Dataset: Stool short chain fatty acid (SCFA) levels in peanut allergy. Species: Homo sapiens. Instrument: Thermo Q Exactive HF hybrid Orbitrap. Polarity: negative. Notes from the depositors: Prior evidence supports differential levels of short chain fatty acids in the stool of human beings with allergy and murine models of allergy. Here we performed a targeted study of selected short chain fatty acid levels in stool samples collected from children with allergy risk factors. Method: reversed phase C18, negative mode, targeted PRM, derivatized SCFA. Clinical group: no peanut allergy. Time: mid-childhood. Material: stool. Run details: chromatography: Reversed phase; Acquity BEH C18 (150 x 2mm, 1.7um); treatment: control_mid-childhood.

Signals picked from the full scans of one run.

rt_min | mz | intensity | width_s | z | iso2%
5.28 | 159.8860 | 5.7e3 | 12 | - | -
5.28 | 150.9336 | 5.4e3 | 4 | - | -
5.29 | 233.0043 | 6.0e3 | 6 | - | -
5.29 | 240.9028 | 5.6e3 | 13 | - | -
5.29 | 175.9681 | 7.2e3 | 29 | - | -
5.29 | 219.9230 | 7.2e3 | 4 | - | -
5.29 | 410.8130 | 5.5e3 | 11 | - | -
5.30 | 429.8601 | 6.6e3 | 10 | - | -
5.30 | 233.8561 | 6.3e3 | 15 | - | -
5.30 | 456.2503 | 1.2e4 | 3 | - | -
5.30 | 252.9964 | 6.0e3 | 12 | - | -
5.31 | 369.9060 | 6.0e3 | 8 | - | -
5.33 | 194.8553 | 8.0e3 | 27 | - | -
5.33 | 181.9371 | 7.0e3 | 27 | - | -
5.33 | 187.0970 | 6.4e3 | 20 | - | -
5.33 | 173.9957 | 5.7e3 | 20 | - | -
5.33 | 242.8747 | 8.8e3 | 49 | - | -
5.33 | 353.2027 | 7.9e3 | 3 | - | -
5.33 | 333.9383 | 6.0e3 | 14 | - | -
5.34 | 167.0204 | 5.8e3 | 6 | - | -
5.34 | 258.8192 | 6.4e3 | 9 | - | -
5.34 | 263.8557 | 6.1e3 | 14 | - | -
5.34 | 240.8707 | 5.8e3 | 16 | - | -
5.34 | 191.9305 | 5.9e3 | 3 | - | -
5.34 | 160.9820 | 5.4e3 | 11 | - | -
5.34 | 200.9328 | 5.4e3 | 7 | - | -
5.35 | 180.9229 | 2.8e4 | 14 | - | -
5.35 | 350.1838 | 8.7e3 | 2 | - | -
5.35 | 174.9964 | 8.7e3 | 10 | - | -
5.35 | 222.9110 | 8.0e3 | 29 | - | -
5.35 | 336.1010 | 7.4e3 | 3 | - | -
5.36 | 304.0901 | 2.5e4 | 3 | - | -
5.36 | 235.9901 | 2.2e4 | 9 | - | -
5.36 | 331.1091 | 1.9e4 | 4 | - | -
5.36 | 238.0831 | 1.3e4 | 4 | - | -
5.36 | 227.1287 | 1.3e4 | 3 | - | -
5.36 | 301.0712 | 1.0e4 | 3 | - | -
5.36 | 175.1161 | 9.2e3 | 3 | - | -
5.36 | 367.0030 | 6.2e3 | 4 | - | -
5.36 | 222.9155 | 5.6e3 | 6 | - | -
5.36 | 241.1082 | 1.1e4 | 3 | - | -
5.36 | 283.0874 | 8.0e3 | 3 | - | -
5.36 | 186.9138 | 5.9e3 | 19 | - | -
5.36 | 349.0133 | 5.8e3 | 5 | - | -
5.36 | 231.8632 | 5.6e3 | 3 | - | -
5.37 | 306.0872 | 7.5e3 | 3 | - | -
5.37 | 328.0903 | 9.2e3 | 3 | - | -
5.37 | 161.9022 | 6.9e3 | 13 | - | -
5.37 | 357.8578 | 5.9e3 | 2 | - | -
5.37 | 243.9263 | 6.8e3 | 16 | - | -
5.37 | 348.8596 | 6.0e3 | 3 | - | -
5.37 | 216.9187 | 5.4e3 | 2 | - | -
5.38 | 359.8716 | 6.4e3 | 29 | - | -
5.38 | 392.8469 | 5.4e3 | 8 | - | -
5.39 | 290.0535 | 2.0e4 | 3 | - | -
5.39 | 211.9923 | 6.1e3 | 6 | - | -
5.40 | 319.8099 | 5.7e3 | 11 | - | -
5.40 | 175.8866 | 5.6e3 | 8 | - | -
5.41 | 366.1785 | 5.5e3 | 1 | - | -
5.41 | 171.0268 | 5.4e3 | 4 | - | -
5.43 | 222.9834 | 6.8e3 | 27 | - | -
5.43 | 331.0227 | 5.4e3 | 2 | - | -
5.43 | 222.8990 | 5.4e3 | 15 | - | -
5.43 | 369.8614 | 6.1e3 | 4 | - | -
5.43 | 287.0888 | 5.8e3 | 6 | - | -
5.43 | 191.9310 | 5.7e3 | 10 | - | -
5.43 | 349.0132 | 5.4e3 | 3 | - | -
5.44 | 235.9921 | 1.7e4 | 2 | - | -
5.44 | 173.9439 | 7.0e3 | 12 | - | -
5.44 | 236.8873 | 5.8e3 | 5 | - | -
5.45 | 207.0119 | 1.5e4 | 4 | - | -
5.45 | 207.8776 | 1.0e4 | 8 | - | -
5.45 | 235.8618 | 2.1e4 | 8 | - | -
5.46 | 394.9386 | 7.3e3 | 3 | - | -
5.46 | 217.8837 | 6.5e3 | 29 | - | -
5.46 | 293.0589 | 6.2e3 | 2 | - | -
5.46 | 174.9981 | 5.8e3 | 2 | - | -
5.46 | 174.9143 | 8.8e3 | 8 | - | -
5.46 | 219.0084 | 6.4e3 | 24 | - | -
5.47 | 322.9564 | 2.4e4 | 3 | - | -
5.47 | 368.9905 | 2.1e4 | 3 | - | -
5.47 | 338.0611 | 8.3e3 | 3 | - | -
5.47 | 322.0356 | 8.1e3 | 2 | - | -
5.47 | 386.9070 | 6.4e3 | 2 | - | -
5.47 | 324.9539 | 6.2e3 | 3 | - | -
5.47 | 384.9099 | 6.1e3 | 2 | - | -
5.47 | 225.0646 | 2.0e4 | 3 | - | -
5.47 | 252.9961 | 7.6e3 | 16 | - | -
5.47 | 436.9783 | 6.2e3 | 2 | - | -
5.47 | 202.9180 | 5.9e3 | 5 | - | -
5.47 | 342.0038 | 9.6e3 | 4 | - | -
5.47 | 317.8308 | 5.6e3 | 1 | - | -
5.48 | 180.9229 | 3.2e4 | 3 | - | -
5.48 | 281.0257 | 5.6e3 | 6 | - | -
5.48 | 285.9270 | 5.4e3 | 5 | - | -
5.48 | 240.8708 | 7.7e3 | 7 | - | -
5.49 | 179.9972 | 1.1e4 | 5 | - | -
5.49 | 152.0457 | 5.6e3 | 4 | - | -
5.49 | 161.9021 | 5.5e3 | 2 | - | -
5.49 | 174.8282 | 5.4e3 | 2 | - | -
5.49 | 320.9040 | 7.3e3 | 31 | - | -
5.49 | 323.9009 | 7.0e3 | 24 | - | -
5.50 | 231.8712 | 6.0e3 | 6 | - | -
5.50 | 233.0043 | 5.8e3 | 9 | - | -
5.50 | 287.9129 | 5.7e3 | 12 | - | -
5.50 | 363.8698 | 5.5e3 | 28 | - | -
5.51 | 173.0813 | 2.8e4 | 7 | - | -
5.51 | 277.1308 | 7.0e3 | 2 | - | -
5.51 | 304.9067 | 1.0e4 | 9 | - | -
5.51 | 317.0068 | 9.0e3 | 38 | - | -
5.51 | 366.1721 | 7.2e3 | 1 | - | -
5.51 | 298.1047 | 7.0e3 | 3 | - | -
5.51 | 294.0348 | 5.8e3 | 9 | - | -
5.51 | 263.8557 | 5.5e3 | 4 | - | -
5.52 | 287.0928 | 6.0e3 | 2 | - | -
5.52 | 235.9901 | 2.2e4 | 5 | - | -
5.52 | 392.9521 | 6.8e3 | 3 | - | -
5.52 | 269.0057 | 5.5e3 | 19 | - | -
5.53 | 280.9276 | 1.0e4 | 8 | - | -
5.53 | 237.0354 | 7.0e3 | 20 | - | -
5.53 | 228.9939 | 5.5e3 | 2 | - | -
5.53 | 184.8966 | 5.5e3 | 2 | - | -
5.53 | 278.9301 | 3.3e4 | 8 | - | -
5.53 | 377.8441 | 6.3e3 | 5 | - | -
5.53 | 195.9242 | 6.1e3 | 13 | - | -
5.53 | 184.9178 | 5.6e3 | 3 | - | -
5.53 | 240.9028 | 5.6e3 | 11 | - | -
5.54 | 248.0290 | 2.1e4 | 8 | - | -
5.54 | 279.9669 | 5.5e3 | 4 | - | -
5.54 | 306.9037 | 8.0e3 | 8 | - | -
5.55 | 181.0379 | 1.8e4 | 8 | - | -
5.55 | 166.9260 | 8.9e3 | 23 | - | -
5.55 | 236.8872 | 5.7e3 | 4 | - | -
5.55 | 295.8820 | 7.0e3 | 28 | - | -
5.55 | 222.8990 | 6.4e3 | 8 | - | -
5.55 | 411.8553 | 6.1e3 | 22 | - | -
5.55 | 203.0133 | 5.5e3 | 8 | - | -
5.55 | 180.9229 | 3.0e4 | 4 | - | -
5.55 | 317.8306 | 6.2e3 | 9 | - | -
5.55 | 172.0277 | 6.2e3 | 2 | - | -
5.56 | 179.0342 | 8.4e3 | 5 | - | -
5.56 | 283.9295 | 6.7e3 | 5 | - | -
5.56 | 160.9820 | 6.6e3 | 12 | - | -
5.56 | 197.0564 | 5.4e3 | 1 | - | -
5.56 | 315.8335 | 7.6e3 | 31 | - | -
5.56 | 294.0736 | 5.5e3 | 3 | - | -
5.57 | 162.9816 | 2.8e4 | 32 | - | -
5.57 | 288.0396 | 1.1e4 | 4 | - | -
5.57 | 174.9979 | 6.9e3 | 2 | - | -
5.57 | 312.0188 | 6.8e3 | 3 | - | -
5.57 | 211.9180 | 6.5e3 | 16 | - | -
5.57 | 210.9833 | 6.0e3 | 8 | - | -
5.57 | 198.9223 | 1.2e4 | 59 | - | -
5.58 | 253.0601 | 2.0e4 | 4 | - | -
5.58 | 442.9911 | 1.2e4 | 4 | - | -
5.58 | 342.0323 | 8.1e3 | 5 | - | -
5.58 | 350.0400 | 7.4e3 | 4 | - | -
5.58 | 315.0587 | 6.5e3 | 4 | - | -
5.58 | 349.0133 | 5.6e3 | 13 | - | -
5.58 | 351.9882 | 2.5e4 | 4 | - | -
5.58 | 310.0216 | 2.1e4 | 4 | - | -
5.58 | 396.9855 | 1.0e4 | 4 | - | -
5.58 | 174.9142 | 8.8e3 | 10 | - | -
5.58 | 382.0212 | 7.9e3 | 4 | - | -
5.58 | 337.0407 | 6.7e3 | 4 | - | -
5.58 | 264.8595 | 5.9e3 | 7 | - | -
5.59 | 350.0304 | 1.2e4 | 4 | - | -
5.59 | 234.0521 | 1.0e4 | 5 | - | -
5.59 | 208.0724 | 6.9e3 | 9 | - | -
5.59 | 150.9336 | 5.5e3 | 9 | - | -
5.59 | 165.0550 | 6.2e3 | 21 | - | -
5.59 | 221.0041 | 6.1e3 | 28 | - | -
5.60 | 388.0381 | 9.4e3 | 4 | - | -
5.60 | 289.9371 | 7.9e3 | 30 | - | -
5.60 | 418.9678 | 5.4e3 | 3 | - | -
5.61 | 235.9899 | 2.1e4 | 3 | - | -
5.61 | 150.9979 | 5.9e3 | 2 | - | -
5.61 | 206.9883 | 8.3e3 | 17 | - | -
5.61 | 375.1426 | 7.2e3 | 2 | - | -
5.61 | 185.0062 | 7.0e3 | 30 | - | -
5.61 | 296.8906 | 6.2e3 | 13 | - | -
5.61 | 195.9066 | 5.9e3 | 4 | - | -
5.62 | 255.8578 | 5.7e3 | 8 | - | -
5.62 | 206.0568 | 8.0e3 | 7 | - | -
5.62 | 329.1372 | 6.4e3 | 1 | - | -
5.62 | 411.8553 | 5.5e3 | 3 | - | -
5.63 | 242.8748 | 7.5e3 | 7 | - | -
5.63 | 272.9213 | 6.7e3 | 7 | - | -
5.63 | 163.8462 | 6.0e3 | 3 | - | -
5.63 | 327.8596 | 6.0e3 | 29 | - | -
5.63 | 287.0888 | 5.6e3 | 10 | - | -
5.64 | 346.1161 | 2.6e4 | 3 | - | -
5.64 | 164.8354 | 7.1e3 | 30 | - | -
5.64 | 212.9106 | 6.3e3 | 5 | - | -
5.64 | 235.9920 | 1.7e4 | 2 | - | -
5.64 | 336.1683 | 6.4e3 | 2 | - | -
5.64 | 377.8442 | 6.2e3 | 2 | - | -
5.64 | 214.0483 | 6.1e3 | 4 | - | -
5.64 | 235.0035 | 9.6e3 | 4 | - | -
5.64 | 291.8749 | 6.2e3 | 7 | - | -
5.64 | 243.9263 | 6.1e3 | 4 | - | -
5.64 | 291.0077 | 5.8e3 | 5 | - | -
5.65 | 273.0634 | 1.6e4 | 3 | - | -
5.65 | 235.8615 | 2.1e4 | 10 | - | -
5.65 | 248.9188 | 7.5e3 | 8 | - | -
5.65 | 180.8123 | 6.8e3 | 9 | - | -
5.66 | 155.8733 | 1.2e4 | 15 | - | -
5.66 | 331.0227 | 5.9e3 | 13 | - | -
5.66 | 410.8129 | 5.7e3 | 5 | - | -
5.67 | 234.7615 | 3.0e4 | 25 | - | -
5.67 | 333.9383 | 8.0e3 | 11 | - | -
5.67 | 172.0276 | 7.3e3 | 3 | - | -
5.67 | 240.8707 | 6.6e3 | 5 | - | -
5.67 | 255.8818 | 5.8e3 | 3 | - | -
5.67 | 171.0069 | 1.3e4 | 64 | - | -
5.67 | 255.0263 | 1.2e4 | 6 | - | -
5.67 | 166.9261 | 1.0e4 | 5 | - | -
5.67 | 168.9055 | 8.5e3 | 3 | - | -
5.67 | 179.0343 | 5.6e3 | 3 | - | -
5.68 | 374.9070 | 1.0e4 | 23 | - | -
5.68 | 299.0162 | 8.9e3 | 41 | - | -
5.68 | 249.9639 | 1.1e4 | 5 | - | -
5.68 | 259.9340 | 1.0e4 | 2 | - | -
5.68 | 159.8860 | 7.6e3 | 11 | - | -
5.68 | 442.8947 | 6.7e3 | 17 | - | -
5.68 | 287.9132 | 5.7e3 | 8 | - | -
5.69 | 180.8126 | 8.8e3 | 2 | - | -
5.69 | 249.0193 | 8.0e3 | 15 | - | -
5.69 | 159.0655 | 1.6e4 | 3 | - | -
5.69 | 401.1712 | 9.3e3 | 1 | - | -
5.70 | 285.0006 | 1.7e4 | 10 | - | -
5.70 | 236.7589 | 1.2e4 | 4 | - | -
5.70 | 281.1086 | 1.2e4 | 3 | - | -
5.70 | 152.9776 | 9.0e3 | 5 | - | -
5.70 | 197.8117 | 2.0e4 | 2 | - | -
5.70 | 290.9684 | 1.1e4 | 3 | - | -
5.71 | 185.9156 | 3.2e4 | 6 | - | -
5.71 | 174.9967 | 1.1e4 | 6 | - | -
5.71 | 169.0499 | 8.4e3 | 2 | - | -
5.71 | 452.0672 | 2.6e4 | 6 | - | -
5.71 | 166.9072 | 1.9e4 | 14 | - | -
5.72 | 288.9726 | 2.5e4 | 6 | - | -
5.72 | 236.9992 | 1.8e4 | 3 | - | -
5.72 | 273.0172 | 1.6e4 | 3 | - | -
5.72 | 298.9700 | 1.4e4 | 3 | - | -
5.72 | 331.0225 | 1.3e4 | 3 | - | -
5.72 | 291.9559 | 2.7e4 | 6 | - | -
5.72 | 393.1443 | 2.7e4 | 6 | - | -
5.72 | 150.0187 | 1.6e4 | 6 | - | -
5.72 | 234.9846 | 1.3e4 | 3 | - | -
5.72 | 396.8917 | 1.3e4 | 2 | - | -
5.73 | 333.9669 | 2.6e4 | 5 | - | -
5.73 | 261.0689 | 2.5e4 | 4 | - | -
5.73 | 197.8119 | 2.4e4 | 4 | - | -
5.73 | 184.9179 | 1.7e4 | 4 | - | -
5.73 | 449.0485 | 1.6e4 | 2 | - | -
5.73 | 190.9470 | 2.8e4 | 2 | - | -
5.73 | 305.9938 | 2.3e4 | 6 | - | -
5.73 | 196.3429 | 2.2e4 | 7 | - | -
5.73 | 452.9236 | 2.0e4 | 10 | - | -
5.73 | 235.1134 | 1.9e4 | 4 | - | -
5.74 | 212.9789 | 3.2e4 | 78 | - | -
5.74 | 267.0100 | 2.1e4 | 7 | - | -
5.74 | 179.0647 | 2.1e4 | 5 | - | -
5.74 | 477.9738 | 2.0e4 | 5 | - | -
5.74 | 340.0031 | 1.8e4 | 4 | - | -
5.74 | 171.0656 | 1.7e4 | 67 | - | -
5.74 | 273.0924 | 1.6e4 | 4 | - | -
5.74 | 375.8782 | 1.5e4 | 6 | - | -
5.74 | 178.0584 | 1.5e4 | 3 | - | -
5.74 | 292.0249 | 3.4e4 | 4 | - | -
5.74 | 289.0240 | 3.2e4 | 2 | - | -
5.74 | 226.9178 | 2.6e4 | 3 | - | -
5.74 | 260.0057 | 2.6e4 | 4 | - | -
5.74 | 234.0432 | 2.4e4 | 6 | - | -
5.74 | 154.9179 | 2.3e4 | 75 | - | -
5.74 | 235.9903 | 2.2e4 | 8 | - | -
5.74 | 236.0467 | 2.2e4 | 4 | - | -
5.74 | 228.9085 | 2.1e4 | 8 | - | -
5.74 | 431.1180 | 1.8e4 | 4 | - | -
5.74 | 193.0492 | 1.8e4 | 3 | - | -
5.74 | 328.9511 | 1.7e4 | 6 | - | -
5.74 | 347.9550 | 1.4e4 | 2 | - | -
5.75 | 300.9968 | 3.1e4 | 6 | - | -
5.75 | 277.0944 | 3.0e4 | 3 | - | -
5.75 | 187.0065 | 2.7e4 | 31 | - | -
5.75 | 318.9222 | 2.3e4 | 7 | - | -
5.75 | 271.0135 | 2.0e4 | 2 | - | -
5.75 | 180.8991 | 1.9e4 | 66 | - | -
5.75 | 223.9019 | 1.9e4 | 5 | - | -
5.75 | 389.1221 | 1.9e4 | 4 | - | -
5.75 | 399.9574 | 1.8e4 | 5 | - | -
5.75 | 262.0759 | 1.8e4 | 2 | - | -
5.75 | 360.1318 | 1.5e4 | 3 | - | -
5.75 | 430.1146 | 2.7e4 | 5 | - | -
5.75 | 426.1023 | 2.5e4 | 4 | - | -
5.75 | 425.0989 | 2.1e4 | 5 | - | -
5.75 | 162.9980 | 1.9e4 | 3 | - | -
5.75 | 296.9679 | 1.8e4 | 7 | - | -
5.76 | 292.0343 | 2.8e4 | 4 | - | -
5.76 | 347.0848 | 2.7e4 | 4 | - | -
5.76 | 233.1171 | 2.6e4 | 2 | - | -
5.76 | 184.8893 | 2.6e4 | 18 | - | -
5.76 | 231.0309 | 2.1e4 | 4 | - | -
5.76 | 164.0458 | 2.1e4 | 5 | - | -
5.76 | 158.8923 | 1.7e4 | 62 | - | -
5.76 | 155.9306 | 1.2e4 | 8 | - | -
5.77 | 309.8703 | 1.2e4 | 18 | - | -
5.78 | 266.0672 | 2.2e4 | 5 | - | -
5.78 | 307.8908 | 1.3e4 | 4 | - | -
5.78 | 352.8724 | 1.2e4 | 17 | - | -
5.78 | 402.0249 | 1.1e4 | 2 | - | -
5.78 | 176.8167 | 2.8e4 | 14 | - | -
5.78 | 294.9432 | 1.8e4 | 6 | - | -
5.78 | 200.1656 | 1.4e4 | 2 | - | -
5.78 | 196.8943 | 1.3e4 | 3 | - | -
5.79 | 247.9238 | 2.0e4 | 65 | - | -
5.79 | 176.8835 | 1.5e4 | 34 | - | -
5.79 | 189.8702 | 1.5e4 | 35 | - | -
5.79 | 320.9191 | 1.2e4 | 2 | - | -
5.79 | 236.7590 | 1.1e4 | 5 | - | -
5.79 | 166.9261 | 1.1e4 | 4 | - | -
5.79 | 286.9126 | 1.0e4 | 3 | - | -
5.79 | 209.9205 | 1.8e4 | 2 | - | -
5.79 | 329.8388 | 1.7e4 | 65 | - | -
5.79 | 324.8590 | 1.3e4 | 47 | - | -
5.79 | 216.0129 | 1.2e4 | 8 | - | -
5.79 | 228.9635 | 1.1e4 | 19 | - | -
5.79 | 171.9311 | 1.0e4 | 5 | - | -
5.79 | 165.0186 | 1.8e4 | 65 | - | -
5.79 | 225.1072 | 1.0e4 | 29 | - | -
5.79 | 166.9426 | 9.7e3 | 11 | - | -
5.79 | 176.9515 | 8.7e3 | 6 | - | -
5.79 | 159.8860 | 5.6e3 | 22 | - | -
5.80 | 162.0189 | 1.9e4 | 67 | - | -
5.80 | 447.1769 | 1.6e4 | 2 | - | -
5.80 | 250.1450 | 1.4e4 | 2 | - | -
5.80 | 287.9060 | 1.3e4 | 68 | - | -
5.80 | 321.9039 | 1.1e4 | 25 | - | -
5.80 | 213.8729 | 1.1e4 | 39 | - | -
5.80 | 381.0194 | 7.3e3 | 2 | - | -
5.80 | 171.8308 | 3.1e4 | 2 | - | -
5.80 | 234.1581 | 1.1e4 | 64 | - | -
5.80 | 226.8977 | 7.1e3 | 26 | - | -
5.81 | 186.8875 | 1.1e4 | 29 | - | -
5.81 | 179.8413 | 8.8e3 | 27 | - | -
5.81 | 289.0120 | 8.2e3 | 6 | - | -
5.81 | 185.0273 | 5.8e3 | 13 | - | -
5.81 | 301.9186 | 1.6e4 | 64 | - | -
5.81 | 235.9922 | 1.5e4 | 4 | - | -
5.81 | 299.9194 | 1.5e4 | 67 | - | -
5.81 | 159.0655 | 7.8e3 | 49 | - | -
5.81 | 200.1660 | 7.8e3 | 1 | - | -
5.81 | 207.9855 | 7.4e3 | 3 | - | -
5.81 | 332.9324 | 6.9e3 | 10 | - | -
5.81 | 240.8707 | 6.3e3 | 36 | - | -
5.82 | 424.8187 | 9.5e3 | 20 | - | -
5.82 | 277.0944 | 9.3e3 | 2 | - | -
5.82 | 229.9372 | 7.4e3 | 61 | - | -
5.82 | 218.9822 | 7.1e3 | 60 | - | -
5.82 | 420.8602 | 6.7e3 | 12 | - | -
5.82 | 150.9460 | 1.3e4 | 65 | - | -
5.82 | 209.9210 | 1.1e4 | 11 | - | -
5.82 | 175.9681 | 8.5e3 | 63 | - | -
5.82 | 225.0618 | 8.0e3 | 35 | - | -
5.82 | 259.8562 | 7.7e3 | 63 | - | -
5.82 | 156.9150 | 7.0e3 | 4 | - | -
5.82 | 219.9310 | 6.4e3 | 27 | - | -
5.82 | 317.9454 | 6.2e3 | 11 | - | -
5.82 | 237.9076 | 6.1e3 | 7 | - | -
5.83 | 263.8896 | 2.3e4 | 10 | - | -
5.83 | 235.8613 | 2.3e4 | 14 | - | -
5.83 | 207.8772 | 1.1e4 | 7 | - | -
5.83 | 174.9981 | 6.9e3 | 3 | - | -
5.83 | 261.8926 | 3.0e4 | 10 | - | -
5.83 | 225.9155 | 1.2e4 | 29 | - | -
5.83 | 222.9835 | 7.6e3 | 51 | - | -
5.83 | 207.0083 | 7.1e3 | 2 | - | -
5.83 | 355.8623 | 6.3e3 | 8 | - | -
5.83 | 269.9262 | 5.4e3 | 2 | - | -
5.84 | 253.8608 | 9.6e3 | 5 | - | -
5.84 | 254.8923 | 9.0e3 | 23 | - | -
5.84 | 257.9192 | 6.8e3 | 53 | - | -
5.84 | 191.0193 | 9.2e3 | 17 | - | -
5.84 | 208.8369 | 6.5e3 | 43 | - | -
5.84 | 273.9236 | 5.9e3 | 5 | - | -
5.85 | 259.8164 | 2.0e4 | 43 | - | -
5.85 | 160.8413 | 1.8e4 | 68 | - | -
5.85 | 251.8637 | 8.5e3 | 6 | - | -
5.85 | 211.0031 | 7.0e3 | 8 | - | -
5.85 | 250.0471 | 6.4e3 | 3 | - | -
5.85 | 239.1288 | 5.8e3 | 2 | - | -
5.85 | 184.0246 | 5.5e3 | 2 | - | -
5.85 | 219.8452 | 1.0e4 | 38 | - | -
5.85 | 177.8649 | 6.1e3 | 45 | - | -
5.85 | 359.8716 | 5.7e3 | 42 | - | -
5.85 | 219.8624 | 1.7e4 | 55 | - | -
5.85 | 206.8399 | 7.2e3 | 26 | - | -
5.85 | 203.0134 | 7.1e3 | 7 | - | -
5.85 | 320.9040 | 6.7e3 | 29 | - | -
